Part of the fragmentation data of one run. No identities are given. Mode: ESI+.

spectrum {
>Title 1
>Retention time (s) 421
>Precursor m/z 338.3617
#Mass|RelativeIntensity
81.071|26
83.087|44
85.107|33
93.073|25
95.089|45
97.102|100
100.077|36
107.086|36
111.085|55
114.102|35
125.104|32
149.132|40
163.140|22
166.165|21
177.162|30
181.157|34
184.169|21
195.176|32
205.194|28
224.233|20
247.243|41
303.316|26
}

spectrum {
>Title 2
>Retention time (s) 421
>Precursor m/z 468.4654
#Mass|RelativeIntensity
102.096|13
118.088|6
123.121|5
163.133|6
172.111|6
184.164|5
185.174|4
212.108|4
224.051|4
243.171|5
311.294|69
312.298|12
328.322|25
329.325|7
355.767|5
368.353|100
369.355|28
370.357|10
409.276|5
427.317|4
465.303|4
466.554|4
}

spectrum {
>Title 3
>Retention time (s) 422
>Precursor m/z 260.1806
#Mass|RelativeIntensity
130.066|19
146.067|6
147.068|21
159.073|15
162.058|7
175.065|100
176.064|7
177.068|19
183.064|8
186.053|10
188.075|28
189.080|16
201.106|9
203.081|11
218.119|10
246.212|12
258.216|9
}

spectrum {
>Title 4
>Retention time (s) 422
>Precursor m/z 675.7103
#Mass|RelativeIntensity
85.101|8
97.101|12
98.104|7
100.071|6
111.116|11
125.137|11
128.107|7
139.146|8
149.135|10
156.141|13
170.154|11
223.236|10
240.228|9
251.246|11
254.254|14
266.256|7
303.307|16
321.320|34
322.327|6
338.345|100
339.348|22
340.351|6
}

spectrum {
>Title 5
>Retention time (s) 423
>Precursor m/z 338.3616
#Mass|RelativeIntensity
79.056|26
83.085|100
93.072|25
95.088|45
96.094|27
97.100|27
98.066|31
107.086|33
111.086|44
121.101|41
125.097|34
135.118|61
137.135|30
149.135|65
156.136|27
163.150|36
170.190|26
177.165|25
205.194|30
212.203|35
223.205|28
303.305|39
}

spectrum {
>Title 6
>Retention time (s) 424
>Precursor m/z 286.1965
#Mass|RelativeIntensity
146.062|8
147.070|8
160.076|7
169.094|6
170.856|7
174.055|7
175.064|63
176.070|17
177.077|8
186.057|100
187.061|10
188.072|15
198.085|6
200.072|18
201.081|10
202.087|17
216.099|7
240.228|7
244.136|7
272.165|8
273.144|8
284.207|9
}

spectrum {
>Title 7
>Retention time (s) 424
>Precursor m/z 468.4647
#Mass|RelativeIntensity
85.065|11
128.106|4
163.114|4
170.107|4
172.111|5
183.098|5
184.169|4
185.174|3
187.069|4
245.183|3
311.294|30
312.309|11
313.995|3
328.323|18
359.383|3
368.351|100
369.358|19
372.305|3
395.379|3
409.302|3
412.398|5
438.296|3
}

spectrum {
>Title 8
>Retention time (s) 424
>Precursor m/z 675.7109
#Mass|RelativeIntensity
97.103|9
107.088|6
121.103|5
125.132|5
135.120|12
142.117|7
149.131|5
167.147|6
170.154|10
184.171|6
212.196|5
221.230|6
233.226|6
240.234|9
254.250|7
265.257|7
303.306|21
321.318|37
322.323|8
338.345|100
339.343|30
340.354|5
}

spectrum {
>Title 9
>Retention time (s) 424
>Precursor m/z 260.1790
#Mass|RelativeIntensity
119.074|11
131.074|13
146.055|7
147.068|19
154.061|9
158.050|7
159.064|14
173.079|9
175.066|100
176.066|11
186.056|16
188.073|18
202.087|8
204.100|9
258.150|34
}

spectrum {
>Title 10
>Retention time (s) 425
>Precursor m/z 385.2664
#Mass|RelativeIntensity
102.013|17
118.973|4
160.996|48
161.999|3
162.990|4
231.098|2
273.122|100
274.124|10
275.119|5
}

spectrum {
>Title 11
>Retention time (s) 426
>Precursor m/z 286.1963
#Mass|RelativeIntensity
125.037|6
146.062|23
147.069|17
158.083|5
159.072|19
160.059|5
168.076|5
172.074|11
174.066|5
175.064|62
176.062|15
184.077|5
185.078|6
186.056|100
187.055|10
188.072|45
198.092|6
200.074|16
201.078|9
202.095|6
214.086|10
267.255|5
}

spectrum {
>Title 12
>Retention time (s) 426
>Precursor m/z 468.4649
#Mass|RelativeIntensity
71.085|7
85.067|6
102.095|15
110.110|4
112.092|5
116.053|3
149.133|4
164.141|4
172.111|14
174.137|5
185.182|3
311.294|61
312.308|4
314.209|3
328.338|8
368.354|100
369.348|20
370.374|5
394.428|5
395.366|5
427.355|4
466.324|3
}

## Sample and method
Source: Pseudomonas aeruginosa
MS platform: microTOF LC
This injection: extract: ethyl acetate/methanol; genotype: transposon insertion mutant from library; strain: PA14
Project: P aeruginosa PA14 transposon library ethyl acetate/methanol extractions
